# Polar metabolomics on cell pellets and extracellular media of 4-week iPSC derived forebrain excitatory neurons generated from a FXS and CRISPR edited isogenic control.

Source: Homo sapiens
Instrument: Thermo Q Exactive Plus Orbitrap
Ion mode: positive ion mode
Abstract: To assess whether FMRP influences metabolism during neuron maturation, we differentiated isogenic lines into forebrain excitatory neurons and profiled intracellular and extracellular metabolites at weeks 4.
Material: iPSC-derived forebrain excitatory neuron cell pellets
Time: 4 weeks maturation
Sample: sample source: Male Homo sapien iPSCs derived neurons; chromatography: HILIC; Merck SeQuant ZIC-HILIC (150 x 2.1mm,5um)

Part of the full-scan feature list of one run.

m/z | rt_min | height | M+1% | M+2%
126.066 | 4.24 | 2.8e5 | - | -
128.082 | 4.24 | 1.5e5 | - | -
160.097 | 4.24 | 1.4e5 | - | -
200.237 | 4.24 | 6.1e4 | - | -
134.027 | 4.27 | 3.0e5 | - | -
138.034 | 4.27 | 1.2e5 | - | -
222.085 | 4.27 | 6.3e4 | - | -
230.139 | 4.27 | 6.1e4 | - | -
152.107 | 4.27 | 5.2e4 | - | -
181.105 | 4.27 | 4.9e4 | - | -
197.129 | 4.27 | 4.8e4 | - | -
186.076 | 4.27 | 4.4e4 | - | -
135.121 | 4.27 | 4.3e4 | - | -
91.095 | 4.27 | 3.6e4 | - | -
118.087 | 4.29 | 7.2e5 | - | -
220.104 | 4.29 | 7.8e4 | - | -
260.149 | 4.29 | 6.5e4 | - | -
284.961 | 4.29 | 6.5e4 | - | -
286.958 | 4.29 | 6.2e4 | - | -
150.092 | 4.29 | 4.3e4 | - | -
238.108 | 4.29 | 4.2e4 | - | -
231.134 | 4.29 | 3.6e4 | - | -
154.134 | 4.29 | 3.6e4 | - | -
149.092 | 4.32 | 2.5e5 | - | -
304.074 | 4.32 | 6.2e4 | - | -
97.992 | 4.32 | 5.8e4 | - | -
193.109 | 4.32 | 5.3e4 | - | -
136.112 | 4.32 | 4.3e4 | - | -
85.029 | 4.34 | 3.1e5 | - | -
264.082 | 4.34 | 3.0e5 | - | -
164.092 | 4.34 | 2.1e5 | - | -
221.116 | 4.34 | 1.6e5 | - | -
219.136 | 4.34 | 1.2e5 | - | -
155.082 | 4.34 | 1.1e5 | - | -
238.144 | 4.34 | 8.7e4 | - | -
191.049 | 4.34 | 5.0e4 | - | -
242.113 | 4.34 | 5.0e4 | - | -
173.092 | 4.34 | 4.9e4 | - | -
125.038 | 4.36 | 7.1e4 | - | -
483.192 | 4.36 | 6.0e4 | - | -
